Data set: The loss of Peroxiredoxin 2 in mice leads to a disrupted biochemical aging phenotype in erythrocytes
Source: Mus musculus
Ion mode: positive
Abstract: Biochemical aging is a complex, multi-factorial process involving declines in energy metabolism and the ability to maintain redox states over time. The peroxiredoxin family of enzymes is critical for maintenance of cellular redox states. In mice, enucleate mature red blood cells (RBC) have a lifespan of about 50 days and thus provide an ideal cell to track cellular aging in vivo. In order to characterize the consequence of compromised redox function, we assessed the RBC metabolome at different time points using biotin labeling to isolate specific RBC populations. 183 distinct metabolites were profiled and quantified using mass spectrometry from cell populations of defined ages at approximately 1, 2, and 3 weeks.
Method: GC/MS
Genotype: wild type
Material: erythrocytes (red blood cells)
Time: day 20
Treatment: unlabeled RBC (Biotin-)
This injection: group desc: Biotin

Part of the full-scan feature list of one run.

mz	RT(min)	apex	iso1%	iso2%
55.1	13.37	9.7e4	-	-
74.1	13.37	1.0e5	-	-
132.2	13.37	7.5e4	-	-
205.5	13.37	6.8e4	-	-
346.2	13.37	6.2e4	-	-
283.1	13.39	9.0e4	-	-
204.6	13.40	8.1e4	-	-
325.1	13.40	6.5e4	-	-
282.1	13.41	9.3e4	-	-
341.1	13.42	1.4e5	-	-
97.0	13.42	6.4e4	-	-
93.0	13.42	7.1e4	-	-
148.1	13.43	7.2e4	-	-
116.4	13.44	6.2e4	-	-
221.1	13.45	8.1e4	-	-
280.6	13.46	8.7e4	-	-
343.2	13.47	6.1e4	-	-
342.3	13.48	7.3e4	-	-
311.3	13.49	1.7e5	-	-
206.2	13.49	1.0e5	-	-
77.1	13.49	1.0e5	-	-
147.7	13.49	9.0e4	-	-
129.1	13.50	7.0e4	-	-
325.1	13.50	9.7e4	-	-
282.2	13.50	7.8e4	-	-
355.1	13.50	7.9e4	-	-
192.4	13.50	6.4e4	-	-
341.1	13.51	1.7e5	-	-
146.8	13.52	2.1e5	-	-
191.1	13.52	1.4e5	-	-
311.0	13.52	8.9e4	-	-
131.0	13.52	6.7e4	-	-
146.1	13.53	7.2e4	-	-
72.5	13.53	1.5e5	-	-
343.2	13.53	6.1e4	-	-
93.2	13.54	6.6e4	-	-
130.2	13.54	6.1e4	-	-
342.1	13.54	8.1e4	-	-
69.1	13.55	7.2e4	-	-
312.9	13.55	6.3e4	-	-
327.0	13.57	8.7e4	-	-
56.2	13.57	6.1e4	-	-
311.4	13.57	1.2e5	-	-
299.1	13.57	1.0e5	34	-
299.7	13.58	7.1e4	-	-
57.0	13.58	6.3e4	-	-
355.2	13.59	8.3e4	-	-
221.1	13.59	1.3e5	-	-
429.3	13.59	7.9e4	-	-
401.2	13.60	6.4e4	42	-
430.2	13.60	6.3e4	-	-
354.9	13.60	7.8e4	-	-
295.2	13.60	6.3e4	-	-
203.2	13.62	1.7e5	-	-
205.3	13.62	6.9e4	-	-
205.8	13.62	9.8e4	-	-
283.3	13.62	7.4e4	-	-
340.8	13.63	7.4e4	-	-
71.2	13.64	7.1e4	-	-
326.9	13.64	6.7e4	-	-
77.1	13.65	7.1e4	-	-
204.2	13.65	7.0e4	-	-
194.2	13.65	6.5e4	-	-
135.2	13.65	6.2e4	-	-
59.1	13.67	7.5e4	-	-
74.1	13.68	1.0e5	-	-
131.1	13.68	6.4e4	-	-
325.0	13.68	6.3e4	-	-
134.7	13.68	6.9e4	-	-
342.1	13.69	6.7e4	-	-
299.2	13.69	9.2e4	-	-
191.2	13.70	1.4e5	-	-
267.1	13.70	1.0e5	-	-
315.1	13.70	8.9e4	-	-
146.1	13.70	7.6e4	-	-
282.1	13.71	1.4e5	-	-
341.3	13.71	1.3e5	-	-
355.1	13.71	8.2e4	-	-
72.0	13.71	7.1e4	-	-
205.8	13.71	8.0e4	-	-
206.5	13.72	2.2e5	-	-
193.2	13.72	1.0e5	-	-
75.5	13.72	8.8e4	-	-
177.1	13.72	7.1e4	-	-
149.1	13.73	8.3e4	-	-
76.8	13.74	6.1e4	-	-
146.2	13.75	7.9e4	-	-
204.4	13.76	7.3e4	-	-
146.7	13.77	2.1e5	-	-
283.1	13.77	7.0e4	-	-
342.2	13.78	8.9e4	-	-
429.1	13.78	6.1e4	-	-
280.6	13.78	1.3e5	-	-
205.2	13.79	8.9e4	-	-
93.1	13.79	7.2e4	-	-
135.2	13.79	6.0e4	-	-
206.1	13.79	1.2e5	-	-
340.6	13.79	7.0e4	-	-
72.1	13.80	1.1e5	-	-
190.6	13.80	6.2e4	-	-
